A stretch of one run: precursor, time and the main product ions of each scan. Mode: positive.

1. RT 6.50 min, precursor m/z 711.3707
mz;height
117.069;35
135.015;33
147.079;32
211.175;46
216.099;37
226.951;39
241.106;46
277.206;44
303.244;33
329.218;44
353.172;37
360.173;33
438.269;33
502.429;34
503.853;33
517.700;38
535.056;45
613.520;43
640.334;38
651.393;36
673.430;52
689.293;33
693.377;41
695.272;34
707.481;57
708.480;100
708.970;33
709.416;58

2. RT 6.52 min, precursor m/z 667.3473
mz;height
119.048;68
150.973;82
164.028;70
193.099;64
203.094;71
226.949;94
237.076;68
278.213;64
285.059;70
317.179;65
371.154;67
391.179;71
436.230;76
439.298;77
495.305;73
501.208;100
505.417;76
530.298;77
533.786;74
563.190;76
565.189;71
574.838;70
593.837;71
604.852;76
629.523;65
664.468;74
665.444;79
665.593;65

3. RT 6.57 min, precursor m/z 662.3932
mz;height
94.014;42
121.069;44
169.046;37
177.111;41
198.094;37
227.124;36
231.172;40
254.071;34
277.219;100
278.220;46
286.253;34
307.171;37
311.262;35
313.281;45
374.224;37
377.317;34
385.228;40
430.914;34
455.260;41
458.011;42
534.288;37
562.906;35
586.890;42
596.182;36
601.484;37
606.327;37
645.425;56
646.461;36

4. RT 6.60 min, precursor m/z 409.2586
mz;height
127.039;49
133.084;52
150.035;44
161.065;50
170.098;57
178.097;47
181.100;52
222.909;56
237.119;45
262.078;50
267.092;93
293.097;51
295.179;59
307.151;52
309.138;50
310.178;47
315.185;69
343.217;48
343.878;50
353.202;50
370.196;100
371.055;60
377.209;48
382.256;53
388.284;50
406.218;56
407.238;60
407.737;52

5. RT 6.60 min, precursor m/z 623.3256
mz;height
95.047;64
152.149;59
155.078;69
175.072;55
185.079;74
197.074;62
244.119;54
271.152;76
276.944;55
287.156;66
315.171;51
337.224;58
347.255;53
358.841;55
410.294;55
443.127;61
461.360;54
481.230;61
505.234;53
546.639;68
551.276;64
566.789;54
579.207;58
605.400;59
613.407;81
620.108;54
620.413;95
621.453;100

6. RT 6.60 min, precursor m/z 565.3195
mz;height
121.064;56
129.990;66
158.962;53
187.025;47
193.124;54
199.098;49
226.923;49
233.073;48
235.122;54
239.124;60
243.116;49
259.091;51
270.318;51
271.151;47
307.123;49
309.145;60
321.980;54
364.119;45
382.203;60
383.118;55
408.655;54
436.192;47
448.193;61
511.043;60
517.328;46
541.228;63
562.402;51
563.403;100

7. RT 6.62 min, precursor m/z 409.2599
mz;height
145.928;51
157.025;51
167.008;59
210.130;72
227.133;68
253.909;55
256.102;54
285.251;50
294.144;55
299.196;74
305.104;54
326.941;76
329.258;62
341.230;50
363.227;50
366.907;54
367.182;53
368.189;55
370.166;57
373.758;78
382.273;84
385.184;55
389.171;50
402.748;61
407.188;51
407.233;77
407.716;72
407.742;100

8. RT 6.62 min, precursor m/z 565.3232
mz;height
147.990;62
167.069;80
170.090;55
171.064;73
177.105;56
199.098;55
205.109;55
219.078;50
237.112;68
244.085;55
249.150;50
263.113;53
264.141;60
278.197;63
294.940;51
346.858;72
368.120;54
387.195;53
392.113;58
415.210;58
430.872;58
465.262;51
509.276;56
545.407;51
557.335;82
562.345;54
562.388;100
563.361;53

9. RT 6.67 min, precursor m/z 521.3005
mz;height
112.052;100
144.035;64
156.076;70
173.077;69
189.149;78
200.103;64
236.748;74
243.117;59
249.141;57
257.154;70
261.158;74
311.122;68
325.790;64
333.231;84
371.293;61
382.199;77
407.197;58
417.687;76
422.222;55
453.284;70
461.429;55
467.024;55
473.228;62
474.181;66
488.742;77
489.309;57
489.485;57
519.343;61

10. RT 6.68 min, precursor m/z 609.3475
mz;height
91.057;49
224.940;35
226.947;36
239.038;44
252.080;40
263.130;69
264.129;46
265.100;50
366.294;29
397.704;36
400.702;57
405.721;53
438.202;39
443.739;48
463.183;47
508.334;44
561.275;37
564.253;37
566.174;37
572.741;39
606.311;36
606.414;40
607.377;100

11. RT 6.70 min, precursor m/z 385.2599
mz;height
95.053;64
154.077;39
183.036;58
186.925;39
195.034;45
211.063;46
213.053;61
224.859;39
254.084;48
270.328;81
271.323;44
283.261;39
286.307;45
313.207;43
315.158;47
325.672;65
326.305;100
328.169;63
342.212;30
363.286;97
363.785;65
364.297;65
372.797;47
383.180;49

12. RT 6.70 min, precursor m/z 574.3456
mz;height
147.079;33
165.090;40
191.108;32
211.126;35
219.117;34
226.956;73
227.133;53
236.139;32
241.103;31
277.219;100
345.167;34
367.305;43
368.220;35
386.248;33
406.270;33
408.362;31
447.271;33
472.406;48
474.384;44
494.190;33
507.267;50
508.132;37
531.997;52
541.367;32
547.985;44
558.365;60
562.482;42
572.703;38

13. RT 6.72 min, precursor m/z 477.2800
mz;height
57.975;25
115.125;27
135.052;26
166.084;24
177.037;28
186.960;27
199.062;27
199.096;25
279.047;27
297.138;33
337.169;50
342.238;26
352.260;23
360.899;29
363.216;25
366.298;100
367.300;66
370.668;25
387.160;26
394.666;25
409.291;31
423.249;26
433.263;26
434.260;55
444.103;33
474.343;47
475.017;27
475.298;41

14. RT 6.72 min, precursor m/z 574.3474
mz;height
107.082;58
135.084;65
151.124;57
165.086;51
181.081;47
219.117;46
233.191;58
250.078;64
253.149;55
262.111;56
277.212;100
303.275;55
335.257;49
377.143;49
397.736;48
404.275;49
415.181;47
417.187;64
433.292;67
435.316;63
441.708;67
447.115;59
491.221;47
502.353;64
517.695;51
520.769;57
543.327;52
557.368;65

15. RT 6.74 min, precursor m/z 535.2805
mz;height
90.981;100
131.006;68
169.051;78
181.046;78
185.128;75
194.023;98
195.098;76
196.139;68
200.955;97
236.133;76
253.142;71
261.180;76
275.148;83
292.154;93
316.943;93
323.173;69
328.266;81
330.212;100
357.094;78
366.294;75
375.148;97
379.155;71
395.136;71
458.304;81
493.243;80
519.312;69
525.954;75
528.297;73

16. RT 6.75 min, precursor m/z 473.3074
mz;height
111.047;58
146.093;67
199.095;56
210.121;55
215.087;56
242.926;41
267.033;55
315.183;56
318.891;40
329.178;52
335.858;41
337.162;33
353.254;64
382.215;42
385.187;40
409.290;100
411.738;72
415.766;40
456.355;41
464.794;47
471.324;43

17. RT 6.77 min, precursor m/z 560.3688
mz;height
135.005;44
155.071;47
220.852;77
227.129;48
261.164;44
261.228;100
281.138;53
287.139;57
288.922;46
289.118;51
305.236;43
347.154;44
403.233;56
412.400;43
412.853;52
427.216;63
438.339;44
445.240;51
463.109;46
486.232;44
492.889;52
495.172;50
514.977;46
543.389;78
544.391;73
546.150;46
557.391;60
558.387;61

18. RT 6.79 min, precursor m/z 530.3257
mz;height
99.991;49
121.067;53
149.093;58
168.100;72
184.074;58
213.078;57
219.122;66
233.188;58
239.170;54
257.016;55
263.116;57
271.151;100
277.221;54
278.213;49
285.132;82
287.804;52
350.190;61
371.273;55
395.849;53
401.203;49
421.735;54
436.853;61
449.887;63
476.175;60
497.321;51
501.711;77
527.385;59
528.302;53

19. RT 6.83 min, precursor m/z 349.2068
mz;height
173.137;52
207.137;38
223.126;44
235.134;33
242.254;36
249.137;36
251.098;38
255.933;34
257.089;37
270.314;38
287.861;36
305.135;35
307.670;37
309.194;34
315.273;47
319.225;47
320.232;34
331.265;50
334.281;35
335.111;34
347.213;100
347.247;65

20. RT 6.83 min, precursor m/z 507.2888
mz;height
109.101;61
155.068;51
167.126;56
180.781;60
181.057;51
200.097;100
247.050;50
249.144;51
259.049;52
297.076;49
298.003;54
302.104;76
313.273;52
316.851;50
325.169;60
335.177;60
340.972;59
349.252;59
381.197;62
383.166;55
415.218;61
419.172;67
419.299;56
429.324;62
447.169;56
492.288;51
495.756;50
501.265;51

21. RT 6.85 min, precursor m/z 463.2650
mz;height
91.053;64
126.025;62
128.048;77
199.090;77
201.029;82
215.082;67
219.100;81
242.291;66
243.122;63
265.115;62
270.305;63
274.159;95
293.046;68
308.184;62
319.101;70
321.162;70
329.243;74
337.168;68
338.174;66
397.173;79
409.251;73
415.222;68
421.261;66
431.302;66
434.212;64
443.252;73
461.278;100
461.753;67

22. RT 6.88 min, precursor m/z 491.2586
mz;height
140.055;41
145.983;35
154.069;38
181.076;55
184.103;37
198.083;34
216.067;34
241.101;48
257.101;34
267.726;36
288.921;35
290.178;36
315.129;35
323.245;38
347.232;37
349.241;53
353.224;36
365.147;36
365.213;34
396.740;45
419.181;38
420.174;58
428.426;35
442.196;100
488.356;38
489.263;39
489.308;43
489.355;42

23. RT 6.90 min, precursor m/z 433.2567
mz;height
169.012;44
184.882;66
197.073;49
209.116;56
215.053;51
226.950;100
233.109;57
245.087;55
273.102;49
281.125;48
301.144;44
309.184;65
321.259;64
323.223;64
352.193;49
358.114;51
363.375;49
373.189;53
374.200;57
383.182;49
386.193;66
386.878;65
391.115;87
392.108;47
406.209;56
409.146;52
426.443;70
431.287;88

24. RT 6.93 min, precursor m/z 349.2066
mz;height
97.026;67
117.067;69
133.103;69
156.878;66
161.133;72
176.936;67
180.105;84
187.235;67
195.788;78
199.095;67
202.250;98
203.102;91
210.029;79
215.102;67
223.135;72
231.212;74
272.330;91
283.050;74
285.184;71
286.873;76
288.931;71
293.070;64
301.704;83
307.022;100
307.863;76
317.302;67
319.234;72
331.204;84

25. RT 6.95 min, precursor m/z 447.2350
mz;height
126.050;51
151.034;48
169.046;52
174.988;50
190.127;42
196.052;56
199.025;43
226.956;45
243.087;36
244.941;45
278.108;46
303.230;54
320.155;42
329.179;50
331.207;54
343.192;64
345.141;69
348.892;55
350.802;62
351.197;56
383.149;73
419.174;42
433.504;54
442.202;50
445.294;100

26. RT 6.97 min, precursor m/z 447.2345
mz;height
127.111;63
162.090;55
165.067;61
180.044;55
190.059;57
213.079;100
239.087;66
249.037;61
259.934;55
303.251;57
313.218;63
320.151;65
321.170;69
335.147;70
340.220;71
349.160;59
351.708;61
353.165;61
358.201;77
379.710;59
380.214;59
382.344;55
383.149;61
384.342;74
397.181;54
401.826;54
424.179;63
426.124;75

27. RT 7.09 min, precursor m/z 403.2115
mz;height
98.977;95
112.991;73
179.074;65
179.921;93
211.219;78
225.042;73
246.894;62
251.124;70
266.118;67
267.080;70
285.097;58
285.238;62
298.251;62
302.195;88
302.704;58
303.144;60
323.156;65
325.274;65
332.869;62
337.217;63
349.175;100
369.321;68
381.190;77
382.317;60
387.168;58
390.221;60
400.324;63
401.225;60

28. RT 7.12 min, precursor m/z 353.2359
mz;height
90.093;20
119.087;27
160.135;19
163.130;21
165.131;22
180.082;23
200.080;19
207.104;24
207.138;21
220.937;19
226.184;20
228.031;20
274.912;18
282.904;19
288.925;35
305.216;22
313.116;16
315.328;17
331.302;20
332.215;21
333.148;22
351.170;18
351.247;100

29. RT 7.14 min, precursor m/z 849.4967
mz;height
149.181;49
179.167;73
227.127;63
313.130;53
313.273;95
337.243;75
343.137;51
373.151;52
373.190;61
468.379;61
584.618;76
594.261;51
607.337;67
616.433;68
664.204;81
699.466;60
714.200;55
720.382;85
730.516;81
745.420;63
759.447;53
781.446;56
790.545;61
791.551;75
803.341;52
809.008;53
846.485;100
847.516;55

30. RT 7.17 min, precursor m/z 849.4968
mz;height
113.063;66
137.118;68
221.089;49
273.182;85
285.241;56
288.920;57
289.177;55
292.911;60
301.214;49
313.272;71
315.296;51
331.882;57
344.225;51
381.290;49
421.344;52
469.272;54
539.864;49
557.722;49
566.890;49
593.805;49
607.342;61
738.471;50
790.553;100
791.559;52
808.008;92
831.433;52
845.486;74
846.510;67

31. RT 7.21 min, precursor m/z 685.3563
mz;height
171.106;21
211.094;31
212.102;15
226.959;16
239.241;46
243.082;19
283.044;15
301.089;21
313.271;15
349.242;15
359.217;17
367.251;33
371.159;16
374.201;15
379.094;18
416.176;16
429.171;27
497.305;100
498.311;25
499.298;15
502.372;15
524.359;18
570.872;15
613.378;15
617.105;17
619.291;16
682.425;23
683.417;18

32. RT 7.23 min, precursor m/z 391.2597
mz;height
119.013;53
167.035;58
180.039;55
191.182;54
197.132;64
207.158;54
225.074;51
233.177;53
252.978;62
253.108;58
263.185;56
279.164;53
291.197;59
302.212;54
305.814;63
308.884;58
321.236;55
327.222;51
342.687;64
345.086;54
353.161;53
362.015;69
371.172;51
371.258;51
374.313;53
387.222;53
389.260;100
389.371;51

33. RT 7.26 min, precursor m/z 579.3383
mz;height
91.059;59
105.084;95
121.108;74
133.100;65
149.060;58
156.078;57
173.093;61
180.116;80
191.177;59
206.926;55
211.144;76
225.051;61
239.087;59
243.119;85
285.244;62
313.282;72
385.220;68
417.248;66
420.258;66
423.208;77
475.161;59
498.774;57
513.822;81
515.009;57
541.858;62
576.414;100
577.350;69
577.413;96

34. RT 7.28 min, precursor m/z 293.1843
mz;height
95.047;34
107.085;68
137.088;36
140.123;36
156.888;36
158.962;85
160.130;33
179.143;33
179.942;32
193.966;41
214.118;44
217.195;36
226.947;30
270.096;36
273.219;100
274.219;29
291.161;53
291.196;91
291.234;42

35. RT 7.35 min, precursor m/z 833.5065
mz;height
226.950;42
243.084;29
249.178;29
301.090;43
313.267;40
319.222;32
373.106;35
395.765;30
425.260;29
467.377;29
505.256;29
507.416;34
545.471;29
584.269;33
585.318;30
593.280;45
598.832;29
613.386;32
637.309;36
693.372;32
751.441;34
773.550;100
774.560;82
775.538;32
828.540;36
829.812;31
831.494;53
831.549;53

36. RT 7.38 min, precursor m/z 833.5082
mz;height
95.086;13
131.085;12
203.099;12
226.949;12
263.164;14
289.192;15
313.275;22
315.111;14
324.218;12
377.765;16
386.251;26
416.272;12
429.263;13
441.201;14
466.531;19
484.184;12
495.211;13
560.887;12
565.751;14
665.342;15
684.910;13
733.442;14
735.373;27
751.436;16
773.549;100
774.551;35
775.560;18
829.250;14

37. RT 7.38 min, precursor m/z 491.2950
mz;height
127.034;34
139.035;40
165.092;45
167.103;32
172.094;36
185.034;34
209.135;35
210.025;48
279.120;32
279.146;30
286.192;33
292.134;30
294.311;31
355.269;32
357.158;37
377.235;30
386.764;38
387.167;32
392.316;30
396.268;32
414.249;33
445.248;42
456.389;30
474.179;37
481.155;30
486.188;35
489.310;100
489.371;32

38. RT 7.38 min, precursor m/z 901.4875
mz;height
191.099;9
225.163;9
247.131;8
264.959;9
283.977;9
288.918;11
333.964;14
341.050;9
360.792;11
429.064;9
453.168;10
471.181;10
522.745;13
534.912;11
567.238;9
589.437;9
601.430;9
634.866;9
683.379;12
810.596;9
833.570;100
833.673;12
834.577;51
835.577;15
835.675;9
837.493;9
862.514;9
879.439;9

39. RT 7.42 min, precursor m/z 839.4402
mz;height
226.952;17
295.210;14
314.285;22
315.107;13
353.067;14
409.279;16
469.270;18
475.329;14
497.197;14
497.308;16
506.007;13
509.285;14
585.281;22
607.307;16
609.292;25
626.331;23
649.312;17
689.353;15
717.370;19
736.392;22
763.464;16
791.469;18
793.473;25
794.454;13
835.584;61
836.484;16
836.578;19
837.496;100

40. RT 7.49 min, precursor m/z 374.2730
mz;height
124.016;63
145.061;73
147.021;84
149.130;59
151.115;69
153.988;61
197.040;69
206.125;55
211.166;75
215.047;51
222.934;70
251.202;59
263.129;52
267.157;51
271.054;56
273.172;58
285.237;56
290.097;58
296.161;49
298.243;65
309.215;58
313.189;54
313.277;52
320.229;77
343.195;56
353.067;83
372.171;100
372.370;51

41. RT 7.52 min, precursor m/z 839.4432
mz;height
138.136;30
226.951;51
243.082;32
245.118;61
301.085;39
315.109;48
373.114;43
386.170;34
387.156;30
396.209;34
429.176;39
437.302;31
444.183;31
467.333;37
497.313;37
498.304;46
593.420;31
600.445;31
607.257;29
653.400;33
735.412;37
739.443;28
793.464;100
794.470;58
835.578;43
836.483;33
837.501;84
837.626;28

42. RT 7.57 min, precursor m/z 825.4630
mz;height
110.106;24
226.960;31
233.152;21
237.168;22
325.227;25
349.212;21
410.935;24
423.273;22
426.148;25
427.163;22
465.326;25
467.379;24
469.277;35
497.305;21
531.394;21
567.273;28
569.288;23
648.390;28
692.766;25
720.594;26
727.456;24
784.061;23
796.524;22
811.589;31
821.500;23
822.508;25
823.517;100
823.949;25

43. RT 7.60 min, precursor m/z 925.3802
mz;height
123.111;4
149.132;4
247.138;5
264.966;4
277.089;5
288.922;6
313.126;4
313.172;5
341.950;6
385.200;6
431.959;4
459.072;5
483.682;4
519.240;4
585.449;4
624.197;4
677.969;4
715.416;4
787.977;4
789.993;8
811.442;4
822.424;4
853.522;4
876.598;4
891.463;5
907.460;5
922.008;100
923.010;33

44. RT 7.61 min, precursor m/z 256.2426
mz;height
49.940;56
101.868;100
116.103;58
116.122;79
128.950;73
132.910;64
167.057;71
167.091;53
168.989;60
179.897;69
183.100;61
186.199;63
190.028;63
195.173;79
212.255;64
218.863;74
219.179;63
224.203;76
233.052;76
254.261;58

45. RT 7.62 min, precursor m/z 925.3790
mz;height
108.061;5
226.950;7
258.963;4
262.152;4
270.986;7
281.102;4
286.980;5
311.115;5
335.192;5
429.148;5
439.156;5
565.288;5
565.962;7
583.244;9
585.454;6
627.458;5
689.229;5
755.352;7
767.467;5
784.924;4
789.983;11
823.383;6
847.041;5
880.421;6
891.447;4
922.009;100
923.012;51
923.426;5

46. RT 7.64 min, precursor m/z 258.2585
mz;height
88.074;11
101.010;15
133.100;13
151.110;13
172.024;12
178.169;11
178.983;10
186.232;12
188.983;8
189.165;10
190.163;9
195.958;12
220.217;12
221.127;12
243.231;9
256.265;100

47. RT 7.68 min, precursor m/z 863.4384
mz;height
105.068;23
132.090;24
139.115;29
213.155;23
264.969;23
292.158;25
313.276;30
314.271;30
318.217;23
382.164;25
407.305;25
469.292;24
481.204;23
519.414;40
528.275;25
553.288;26
607.339;22
619.452;30
637.381;27
689.362;33
692.420;26
714.783;24
729.407;26
749.411;27
777.426;31
816.461;26
859.480;28
861.487;100

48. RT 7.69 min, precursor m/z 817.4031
mz;height
105.074;49
149.062;44
161.103;51
163.120;51
185.042;46
204.913;40
212.009;43
226.952;41
232.991;45
254.201;43
267.154;46
285.233;41
313.279;69
367.186;44
425.290;40
468.905;39
469.271;49
491.274;45
497.310;70
509.232;40
555.303;42
624.864;54
680.808;40
753.590;42
812.979;44
813.482;93
814.506;100
815.490;69

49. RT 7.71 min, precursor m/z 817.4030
mz;height
111.079;44
113.063;52
123.118;45
127.044;43
149.060;41
175.083;41
197.124;44
204.955;40
226.950;41
286.223;38
313.269;75
339.882;38
371.154;44
387.250;47
415.239;43
436.151;39
462.211;45
535.871;42
541.200;43
561.402;40
620.445;44
623.442;49
670.407;41
727.340;46
775.461;52
792.693;47
794.475;44
813.500;100

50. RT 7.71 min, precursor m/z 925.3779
mz;height
147.139;4
163.160;4
168.955;4
204.990;4
284.978;6
286.980;4
321.926;5
339.952;4
442.854;4
453.961;4
455.077;4
459.054;5
477.240;4
583.252;11
677.982;6
767.357;7
769.360;4
789.984;8
791.410;4
793.465;4
821.408;5
847.968;4
861.422;4
891.445;7
898.872;4
908.435;4
922.010;100
923.016;32

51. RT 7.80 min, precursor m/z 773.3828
mz;height
91.049;45
99.085;49
119.052;56
149.060;44
153.093;44
157.097;46
158.978;46
169.066;54
199.145;42
211.108;47
227.123;42
245.155;46
277.122;42
285.242;100
289.178;47
307.192;54
313.266;48
327.281;54
347.250;45
361.147;42
363.222;66
397.854;52
431.925;43
467.370;92
573.411;67
741.358;48
758.271;53
771.487;76

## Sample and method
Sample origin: Cyanobacteria
Acquired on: maXis
Preparation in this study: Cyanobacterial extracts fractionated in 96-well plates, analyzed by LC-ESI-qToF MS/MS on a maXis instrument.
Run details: method: LC-ESI-qToF MS/MS, maXis
Project: Cyanobacteria
